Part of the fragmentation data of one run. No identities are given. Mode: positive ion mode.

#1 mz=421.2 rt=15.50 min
vs, > 70 %: m/z 421.2
m, 10–30 %: m/z 321.1
w, ≤ 10 %: m/z 147.0; 221.1; 310.9; 311.5; 321.2; 353.8; 391.3; 418.3; 418.3; 419.2; 419.2; 421.1

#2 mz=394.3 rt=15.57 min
vs, > 70 %: m/z 394.3
s, 30–70 %: m/z 392.3
m, 10–30 %: m/z 394.2
w, ≤ 10 %: m/z 228.3; 229.4; 251.2; 256.3; 262.0; 292.1; 293.4; 298.1; 320.1; 323.0; 337.1

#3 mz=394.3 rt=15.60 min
vs, > 70 %: m/z 394.3
w, ≤ 10 %: m/z 108.0; 237.2; 282.0; 289.3; 295.2; 319.4; 322.9; 330.2; 392.3; 392.4; 394.1; 394.2; 394.2

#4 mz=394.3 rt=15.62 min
vs, > 70 %: m/z 394.3
m, 10–30 %: m/z 392.3; 394.2
w, ≤ 10 %: m/z 100.1; 111.1; 198.1; 240.1; 242.8; 268.5; 286.5; 337.4; 349.7; 350.1; 389.3

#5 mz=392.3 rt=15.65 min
vs, > 70 %: m/z 392.3
m, 10–30 %: m/z 91.6; 106.8; 155.6; 160.0; 236.2; 320.2; 331.1; 344.9; 345.1; 367.2; 390.3; 392.3; 392.7

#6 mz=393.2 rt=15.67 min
vs, > 70 %: m/z 393.2
m, 10–30 %: m/z 393.3
w, ≤ 10 %: m/z 125.3; 169.2; 325.7; 329.0; 346.8; 350.8; 374.3; 374.3; 391.2; 391.2; 391.3; 391.3

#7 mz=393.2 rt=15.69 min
vs, > 70 %: m/z 393.2
m, 10–30 %: m/z 372.2; 390.3; 393.3
w, ≤ 10 %: m/z 71.8; 129.5; 167.0; 201.9; 272.1; 328.7; 332.4; 363.0; 376.3; 391.2

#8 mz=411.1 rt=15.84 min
vs, > 70 %: m/z 411.1
w, ≤ 10 %: m/z 193.8; 310.0; 319.2; 336.2; 344.9; 351.2; 363.2; 363.3; 392.3; 396.6; 404.7; 409.3; 411.3

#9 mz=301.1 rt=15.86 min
vs, > 70 %: m/z 301.1
w, ≤ 10 %: m/z 109.1; 111.0; 171.1; 184.8; 199.8; 224.5; 245.1; 246.1; 255.5; 261.9; 289.5; 299.2; 301.2

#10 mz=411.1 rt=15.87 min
vs, > 70 %: m/z 411.1
w, ≤ 10 %: m/z 90.6; 198.2; 222.0; 270.8; 283.0; 301.9; 363.2; 366.3; 386.1; 395.3; 402.9; 403.7; 409.4

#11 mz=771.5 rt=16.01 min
vs, > 70 %: m/z 771.5
w, ≤ 10 %: m/z 127.4; 221.2; 227.0; 236.5; 311.1; 381.0; 399.1; 493.3; 577.7; 681.5; 723.1; 724.1; 767.5

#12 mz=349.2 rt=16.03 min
vs, > 70 %: m/z 349.2
m, 10–30 %: m/z 247.1
w, ≤ 10 %: m/z 65.0; 110.9; 125.3; 144.1; 146.2; 147.3; 197.1; 217.1; 237.9; 254.2; 265.2; 349.3

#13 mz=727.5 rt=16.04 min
vs, > 70 %: m/z 727.5
m, 10–30 %: m/z 727.5
w, ≤ 10 %: m/z 174.0; 175.1; 213.1; 243.9; 252.9; 447.3; 502.3; 521.2; 578.4; 592.1; 667.6; 685.5

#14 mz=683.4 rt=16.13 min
vs, > 70 %: m/z 683.4
w, ≤ 10 %: m/z 73.7; 353.2; 388.0; 431.3; 443.6; 487.7; 497.2; 558.3; 599.0; 646.8; 679.0; 681.5; 683.3

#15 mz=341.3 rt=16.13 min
vs, > 70 %: m/z 341.3
m, 10–30 %: m/z 301.1
w, ≤ 10 %: m/z 105.2; 111.1; 127.3; 178.8; 182.0; 199.6; 228.5; 240.2; 291.7; 298.3; 322.6; 339.2

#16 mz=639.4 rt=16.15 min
vs, > 70 %: m/z 639.4
w, ≤ 10 %: m/z 128.0; 218.1; 301.1; 356.9; 365.2; 421.2; 443.9; 453.3; 542.3; 553.3; 554.4; 571.0; 617.6

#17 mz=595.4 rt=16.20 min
vs, > 70 %: m/z 595.4
w, ≤ 10 %: m/z 132.8; 155.1; 171.1; 334.3; 386.2; 389.1; 456.8; 509.3; 512.3; 513.4; 536.3; 590.9; 595.2

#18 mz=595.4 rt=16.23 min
vs, > 70 %: m/z 595.4
w, ≤ 10 %: m/z 115.4; 239.9; 257.1; 332.2; 346.0; 367.2; 469.3; 509.3; 541.2; 566.9; 593.4; 595.2; 595.5

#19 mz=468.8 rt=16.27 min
vs, > 70 %: m/z 468.8
m, 10–30 %: m/z 126.4; 217.1; 223.1; 243.2; 294.2; 318.2; 321.2; 335.8; 385.8; 403.3; 457.8; 464.2; 466.8

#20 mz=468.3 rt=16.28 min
vs, > 70 %: m/z 468.3
w, ≤ 10 %: m/z 45.1; 77.7; 95.2; 239.2; 243.1; 254.0; 369.1; 373.2; 431.3; 449.3; 465.4; 466.4; 468.4

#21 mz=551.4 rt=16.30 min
vs, > 70 %: m/z 551.4
w, ≤ 10 %: m/z 171.1; 186.1; 199.1; 215.1; 217.1; 266.3; 266.7; 303.1; 331.2; 419.8; 446.9; 465.2; 549.8

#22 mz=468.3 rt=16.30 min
vs, > 70 %: m/z 468.3
m, 10–30 %: m/z 468.4
w, ≤ 10 %: m/z 133.1; 173.1; 188.1; 294.7; 346.1; 395.6; 421.2; 448.4; 466.3; 466.6; 468.2; 468.6

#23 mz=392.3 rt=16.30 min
vs, > 70 %: m/z 392.3
m, 10–30 %: m/z 92.3; 125.1; 164.7; 171.1; 186.6; 187.1; 208.1; 234.1; 246.2; 294.2; 323.1; 353.1; 369.3

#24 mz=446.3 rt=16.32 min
vs, > 70 %: m/z 446.3
m, 10–30 %: m/z 132.5; 176.0
w, ≤ 10 %: m/z 55.9; 86.5; 199.1; 214.2; 253.1; 289.2; 298.2; 384.1; 424.0; 444.3; 446.1

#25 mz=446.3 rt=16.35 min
vs, > 70 %: m/z 446.3
w, ≤ 10 %: m/z 87.6; 155.0; 159.0; 213.2; 213.9; 232.6; 254.1; 291.2; 303.1; 365.2; 435.3; 443.2; 444.8

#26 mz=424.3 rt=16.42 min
vs, > 70 %: m/z 424.3
w, ≤ 10 %: m/z 188.1; 221.1; 232.1; 272.2; 309.2; 355.2; 375.9; 391.8; 395.2; 409.4; 413.3; 424.2; 424.3

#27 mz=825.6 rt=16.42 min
vs, > 70 %: m/z 825.6
m, 10–30 %: m/z 217.1; 226.9
w, ≤ 10 %: m/z 106.3; 211.1; 266.0; 295.0; 430.9; 486.9; 495.7; 586.8; 718.8; 820.6; 823.0

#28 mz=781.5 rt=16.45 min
vs, > 70 %: m/z 781.5
m, 10–30 %: m/z 184.1
w, ≤ 10 %: m/z 130.0; 227.0; 292.0; 293.9; 294.9; 305.0; 343.3; 483.8; 548.7; 566.9; 724.2; 781.2

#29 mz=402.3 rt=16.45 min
vs, > 70 %: m/z 402.3
m, 10–30 %: m/z 264.2; 278.2; 318.2; 321.1
w, ≤ 10 %: m/z 144.4; 177.0; 213.0; 259.2; 273.1; 283.3; 301.1; 396.1; 402.4

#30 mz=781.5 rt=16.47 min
vs, > 70 %: m/z 781.5
w, ≤ 10 %: m/z 84.3; 97.1; 184.1; 248.0; 296.6; 401.2; 401.9; 428.0; 442.8; 515.1; 595.0; 756.8; 760.2

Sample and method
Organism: Peltigera hymenina (lichen)
MS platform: maXis
Material: lichen surface scrape
Extract: 50:50 acetonitrile/water
Method: UHPLC C18, Maxis Q-TOF, positive ESI
Title: Peltigera sp Lichen Average Surface Scrape
Accession: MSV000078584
